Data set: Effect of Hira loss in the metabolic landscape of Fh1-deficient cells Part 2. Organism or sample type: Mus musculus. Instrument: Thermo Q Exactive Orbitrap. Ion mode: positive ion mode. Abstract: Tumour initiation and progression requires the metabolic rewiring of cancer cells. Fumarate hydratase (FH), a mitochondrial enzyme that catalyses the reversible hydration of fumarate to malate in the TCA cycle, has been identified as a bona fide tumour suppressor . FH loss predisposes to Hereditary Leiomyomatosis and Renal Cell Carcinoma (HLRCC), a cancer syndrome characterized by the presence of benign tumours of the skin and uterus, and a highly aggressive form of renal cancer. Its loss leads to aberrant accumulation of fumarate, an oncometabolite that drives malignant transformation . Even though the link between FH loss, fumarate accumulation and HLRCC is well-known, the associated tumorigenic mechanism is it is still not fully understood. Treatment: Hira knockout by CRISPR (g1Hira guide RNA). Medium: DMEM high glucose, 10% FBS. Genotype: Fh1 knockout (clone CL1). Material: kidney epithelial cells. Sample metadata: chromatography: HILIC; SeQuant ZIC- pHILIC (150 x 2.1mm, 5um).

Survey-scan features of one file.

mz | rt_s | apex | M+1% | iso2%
646.281 | 587 | 1.3e6 | - | -
600.266 | 587 | 3.2e5 | - | -
283.110 | 587 | 2.8e5 | - | -
72.055 | 587 | 2.2e5 | - | -
258.220 | 588 | 1.3e6 | - | -
261.118 | 588 | 1.1e6 | - | -
258.084 | 588 | 1.1e6 | - | -
258.159 | 588 | 8.1e5 | - | -
86.095 | 588 | 3.3e5 | - | -
125.000 | 590 | 1.2e6 | - | -
258.077 | 590 | 1.2e6 | - | -
136.076 | 590 | 1.0e6 | - | -
258.056 | 590 | 8.8e5 | - | -
98.984 | 590 | 8.6e5 | - | -
262.102 | 591 | 1.3e6 | - | -
258.000 | 591 | 1.1e6 | - | -
258.167 | 592 | 4.8e5 | - | -
662.209 | 592 | 3.6e5 | - | -
362.083 | 593 | 1.1e6 | - | -
108.056 | 593 | 7.7e5 | - | -
386.168 | 593 | 6.8e5 | - | -
141.113 | 593 | 4.7e5 | - | -
451.187 | 593 | 3.7e5 | - | -
336.087 | 595 | 8.0e5 | - | -
189.087 | 595 | 5.1e5 | - | -
95.060 | 595 | 5.0e5 | - | -
82.052 | 596 | 3.4e5 | - | -
132.092 | 597 | 9.1e5 | - | -
340.153 | 597 | 8.9e5 | - | -
156.070 | 597 | 4.7e5 | - | -
100.112 | 597 | 2.9e5 | - | -
346.031 | 597 | 2.5e5 | - | -
217.107 | 597 | 2.5e5 | - | -
404.187 | 597 | 2.2e5 | - | -
284.080 | 598 | 4.2e5 | - | -
375.198 | 598 | 3.2e5 | - | -
135.101 | 598 | 2.6e5 | - | -
344.034 | 598 | 2.5e5 | - | -
88.112 | 598 | 2.2e5 | - | -
349.154 | 598 | 2.2e5 | - | -
405.107 | 598 | 1.8e5 | - | -
491.180 | 600 | 9.4e5 | 23 | -
290.134 | 600 | 3.2e5 | - | -
235.042 | 600 | 2.5e5 | - | -
123.040 | 600 | 1.8e5 | - | -
215.023 | 600 | 1.6e5 | - | -
270.148 | 601 | 3.3e5 | - | -
112.087 | 601 | 2.9e5 | - | -
279.159 | 601 | 2.9e5 | - | -
148.004 | 601 | 2.9e5 | - | -
131.107 | 601 | 1.9e5 | - | -
468.111 | 601 | 1.7e5 | - | -
484.106 | 601 | 1.6e5 | - | -
115.075 | 601 | 1.5e5 | - | -
253.179 | 601 | 1.4e5 | - | -
92.016 | 602 | 8.1e5 | - | -
564.358 | 602 | 2.1e5 | - | -
166.086 | 602 | 1.8e5 | - | -
213.122 | 602 | 1.7e5 | - | -
156.023 | 602 | 1.7e5 | - | -
408.209 | 602 | 1.6e5 | - | -
224.128 | 602 | 1.6e5 | - | -
191.128 | 602 | 1.6e5 | - | -
93.045 | 602 | 1.3e5 | - | -
99.055 | 602 | 1.2e5 | - | -
193.095 | 602 | 1.2e5 | - | -
321.114 | 603 | 1.3e6 | 10 | 11
350.121 | 603 | 9.8e5 | 16 | -
212.087 | 603 | 8.1e5 | - | -
157.074 | 603 | 7.2e5 | - | -
400.244 | 603 | 6.0e5 | - | -
156.083 | 603 | 5.5e5 | - | -
156.071 | 603 | 4.8e5 | - | -
149.023 | 603 | 3.6e5 | - | -
351.113 | 603 | 3.6e5 | - | -
212.126 | 603 | 3.3e5 | - | -
111.067 | 603 | 2.7e5 | - | -
365.206 | 603 | 2.3e5 | - | -
151.096 | 603 | 2.1e5 | - | -
156.096 | 603 | 2.1e5 | - | -
233.113 | 603 | 2.0e5 | - | -
332.185 | 603 | 2.0e5 | - | -
256.165 | 603 | 1.9e5 | - | -
156.056 | 603 | 1.8e5 | - | -
116.071 | 603 | 1.8e5 | - | -
231.097 | 603 | 1.8e5 | - | -
275.103 | 603 | 1.8e5 | - | -
311.146 | 603 | 1.7e5 | - | -
212.069 | 603 | 1.6e5 | - | -
156.129 | 603 | 1.4e5 | - | -
361.222 | 603 | 1.4e5 | - | -
245.150 | 603 | 1.4e5 | - | -
186.124 | 603 | 1.4e5 | - | -
178.059 | 605 | 1.1e6 | - | -
217.129 | 605 | 9.7e5 | - | -
212.106 | 605 | 9.5e5 | - | -
130.050 | 605 | 7.4e5 | - | -
335.095 | 605 | 5.1e5 | - | -
140.011 | 605 | 2.9e5 | - | -
123.055 | 605 | 2.6e5 | - | -
